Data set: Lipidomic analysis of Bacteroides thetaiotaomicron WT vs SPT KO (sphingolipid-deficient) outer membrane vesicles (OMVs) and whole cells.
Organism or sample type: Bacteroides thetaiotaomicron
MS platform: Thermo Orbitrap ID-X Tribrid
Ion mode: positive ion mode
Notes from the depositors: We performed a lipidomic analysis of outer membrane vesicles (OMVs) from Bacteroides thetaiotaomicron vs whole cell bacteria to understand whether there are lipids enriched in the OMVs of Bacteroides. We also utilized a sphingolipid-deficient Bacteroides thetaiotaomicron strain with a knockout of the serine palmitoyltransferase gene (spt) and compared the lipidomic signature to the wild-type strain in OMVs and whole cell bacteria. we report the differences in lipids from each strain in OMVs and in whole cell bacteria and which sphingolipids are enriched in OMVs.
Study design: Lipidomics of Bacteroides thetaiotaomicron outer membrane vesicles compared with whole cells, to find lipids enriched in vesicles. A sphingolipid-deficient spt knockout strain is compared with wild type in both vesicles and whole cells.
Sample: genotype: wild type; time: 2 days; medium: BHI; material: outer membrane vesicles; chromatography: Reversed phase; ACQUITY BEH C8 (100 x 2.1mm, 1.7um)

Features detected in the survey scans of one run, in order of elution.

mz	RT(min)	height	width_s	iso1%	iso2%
511.836	13.64	1.2e5	7	-	-
489.853	13.64	1.0e5	39	-	-
1031.691	13.64	6.4e4	4	-	-
628.818	13.64	5.6e4	5	-	-
781.768	13.64	5.2e4	6	-	-
390.917	13.64	2.3e5	53	-	-
462.850	13.64	2.3e5	85	-	-
748.764	13.64	1.9e5	33	-	-
709.781	13.64	1.2e5	18	-	-
617.816	13.64	1.0e5	7	-	-
620.825	13.64	7.7e4	9	-	-
685.803	13.64	7.2e4	11	-	-
888.735	13.64	6.7e4	4	-	-
802.786	13.64	5.1e4	3	-	-
672.779	13.65	3.3e5	42	-	-
646.780	13.65	2.2e5	66	-	-
884.739	13.65	1.5e5	39	-	-
456.317	13.65	1.5e5	197	-	-
822.769	13.65	1.3e5	17	-	-
850.742	13.65	1.2e5	29	-	-
776.737	13.65	1.1e5	28	-	-
552.837	13.65	1.0e5	26	-	-
912.712	13.65	1.0e5	47	-	-
743.775	13.65	9.7e4	23	-	-
659.287	13.65	9.6e4	54	-	-
322.898	13.65	8.5e4	43	-	-
543.824	13.65	8.1e4	40	-	-
322.952	13.65	7.8e4	30	-	-
833.745	13.65	7.1e4	22	-	-
254.910	13.65	6.8e4	33	-	-
873.733	13.65	6.8e4	5	-	-
311.098	13.65	6.7e4	61	-	-
649.788	13.65	6.4e4	4	-	-
1006.698	13.65	6.2e4	4	-	-
689.769	13.65	6.1e4	16	-	-
596.829	13.65	5.3e4	14	-	-
932.695	13.66	9.2e4	24	-	-
647.811	13.66	6.9e4	33	-	-
941.720	13.66	5.3e4	4	-	-
300.914	13.66	9.0e4	26	-	-
308.936	13.66	7.2e4	30	-	-
708.804	13.66	5.3e4	15	-	-
582.832	13.66	5.2e4	11	-	-
443.304	13.67	2.4e5	194	-	-
675.788	13.67	1.4e5	23	-	-
640.816	13.67	7.3e4	17	-	-
336.886	13.67	5.2e4	4	-	-
454.867	13.68	2.2e5	262	-	-
566.823	13.68	8.5e4	26	-	-
368.901	13.68	5.2e4	9	-	-
232.928	13.68	1.9e5	6	-	-
611.811	13.69	7.1e4	35	-	-
384.868	13.70	7.5e4	44	-	-
381.298	13.70	5.8e4	25	-	-
750.738	13.70	5.1e4	8	-	-
683.782	13.70	5.1e4	8	-	-
534.859	13.71	5.1e4	16	-	-
839.739	13.72	5.7e4	5	-	-
698.828	13.72	5.3e4	10	-	-
672.829	13.72	5.0e4	13	-	-
220.945	13.72	5.4e4	5	-	-
290.925	13.73	9.0e4	46	-	-
289.925	13.73	6.2e4	56	-	-
981.882	13.73	5.8e4	11	-	-
871.728	13.73	5.1e4	5	-	-
419.884	13.73	5.0e4	9	-	-
424.897	13.73	5.8e4	11	-	-
733.783	13.73	5.4e4	8	-	-
668.805	13.74	5.6e4	7	-	-
276.946	13.74	5.1e4	23	-	-
679.799	13.75	5.1e4	10	-	-
825.744	13.75	5.0e4	12	-	-
262.923	13.78	8.1e4	19	-	-
695.786	13.78	6.6e4	14	-	-
454.851	13.79	3.3e5	199	-	-
232.928	13.79	1.6e5	7	-	-
626.797	13.79	7.4e4	14	-	-
486.867	13.79	2.2e5	56	-	-
976.927	13.79	5.7e4	11	-	-
390.885	13.80	5.4e4	10	-	-
681.805	13.80	5.4e4	10	-	-
756.755	13.81	5.7e4	16	-	-
658.814	13.81	1.1e5	22	-	-
684.813	13.81	1.1e5	29	-	-
627.799	13.81	7.9e4	48	-	-
298.894	13.81	5.1e4	20	-	-
565.828	13.82	6.7e4	25	-	-
381.898	13.82	5.6e4	22	-	-
435.870	13.83	8.5e4	18	-	-
554.855	13.83	8.4e4	30	-	-
694.784	13.83	6.3e4	12	-	-
426.856	13.83	5.3e4	14	-	-
528.856	13.84	6.0e4	13	-	-
633.816	13.84	5.5e4	9	-	-
824.742	13.84	5.2e4	15	-	-
503.858	13.85	5.3e4	14	-	-
428.891	13.86	1.2e5	56	-	-
601.799	13.86	5.9e4	24	-	-
305.912	13.87	5.9e4	21	-	-
669.787	13.87	5.6e4	15	-	-
539.829	13.88	6.1e4	15	-	-
497.841	13.89	1.2e5	34	-	-
680.480	13.92	5.1e4	27	-	-
471.841	13.94	9.8e4	24	-	-
367.883	13.95	8.6e4	27	-	-
409.871	13.97	5.1e4	18	-	-
273.896	14.00	5.5e4	19	-	-
1287.020	14.02	6.2e4	20	-	-
587.549	14.02	5.1e4	2	-	-
341.883	14.02	5.5e4	22	-	-
648.972	14.03	5.7e4	24	-	-
403.854	14.04	8.0e4	25	-	-
1276.354	14.05	3.0e5	7	126	-
488.831	14.06	5.2e4	13	-	-
429.853	14.10	1.3e5	46	-	-
299.895	14.10	1.2e5	26	-	-
533.812	14.11	5.7e4	29	-	-
420.844	14.12	5.4e4	12	-	-
1273.004	14.14	9.2e4	27	-	-
232.928	14.18	7.9e4	2	-	-
576.801	14.18	5.7e4	9	-	-
460.859	14.19	5.4e4	5	-	-
249.918	14.20	9.1e4	9	-	-
446.843	14.20	8.7e4	11	-	-
263.934	14.20	1.6e5	8	-	-
245.923	14.20	1.2e5	5	-	-
443.869	14.20	1.0e5	9	-	-
393.892	14.20	9.7e4	8	-	-
508.814	14.20	8.1e4	5	-	-
277.950	14.20	7.1e4	6	-	-
280.924	14.20	6.4e4	6	-	-
410.882	14.20	6.1e4	5	-	-
389.897	14.20	5.8e4	7	-	-
231.908	14.21	1.9e5	9	-	-
375.881	14.21	1.3e5	6	-	-
407.908	14.21	6.3e4	4	-	-
638.772	14.21	5.0e4	8	-	-
559.811	14.22	8.8e4	88	-	-
379.876	14.22	6.6e4	8	-	-
522.829	14.22	6.6e4	4	-	-
491.824	14.22	2.1e5	8	-	-
361.866	14.22	1.3e5	10	-	-
519.855	14.22	8.1e4	7	-	-
573.827	14.22	5.8e4	9	-	-
335.866	14.22	5.5e4	13	-	-
505.839	14.23	2.2e5	6	-	-
635.798	14.23	9.2e4	6	-	-
465.824	14.23	8.5e4	10	-	-
595.782	14.23	7.2e4	4	-	-
663.770	14.23	5.7e4	3	-	-
256.906	14.24	5.4e4	14	-	-
621.782	14.24	8.6e4	9	-	-
494.866	14.24	7.7e4	5	-	-
776.738	14.24	6.3e4	7	-	-
609.798	14.24	5.6e4	6	-	-
348.869	14.24	5.3e4	7	-	-
243.952	14.24	5.2e4	8	-	-
542.821	14.25	1.5e5	6	-	-
310.936	14.25	1.5e5	17	-	-
274.975	14.25	1.2e5	10	-	-
672.779	14.25	9.2e4	4	-	-
604.791	14.26	2.3e5	6	14	-
376.902	14.26	2.2e5	8	-	-
440.894	14.26	2.0e5	8	-	-
362.886	14.26	1.5e5	7	-	-
516.822	14.26	1.3e5	8	-	-
646.780	14.26	1.0e5	6	-	-
479.840	14.26	7.9e4	7	-	-
838.708	14.26	5.7e4	4	-	-
260.959	14.26	3.3e5	11	7	-
232.928	14.26	1.4e5	10	-	-
492.842	14.26	8.6e4	6	-	-
1274.007	14.26	7.2e4	28	-	-
404.933	14.26	5.8e4	7	-	-
790.753	14.26	5.3e4	8	-	-
864.707	14.26	5.3e4	6	-	-
202.934	14.26	5.1e4	6	-	-
386.923	14.27	2.6e5	9	10	-
618.807	14.27	2.6e5	6	14	-
556.837	14.27	1.7e5	8	-	-
632.823	14.27	1.7e5	8	16	-
578.792	14.27	1.6e5	7	-	-
734.750	14.27	1.2e5	6	-	-
454.910	14.27	6.9e4	8	-	-
802.737	14.27	6.6e4	5	-	-
330.896	14.27	5.5e4	6	-	-
506.858	14.27	5.3e4	7	-	-
426.879	14.28	2.8e5	8	-	-
256.965	14.28	1.6e5	9	-	-
390.917	14.28	1.4e5	8	-	-
748.765	14.28	1.2e5	7	-	-
660.795	14.28	1.1e5	8	-	-
686.795	14.28	8.5e4	6	-	-
708.750	14.28	7.8e4	6	-	-
273.955	14.28	6.0e4	9	-	-
567.815	14.28	5.7e4	6	-	-
516.880	14.28	1.8e5	9	-	-
762.781	14.28	7.6e4	6	-	-
878.723	14.28	6.6e4	6	-	-
475.837	14.28	5.7e4	5	-	-
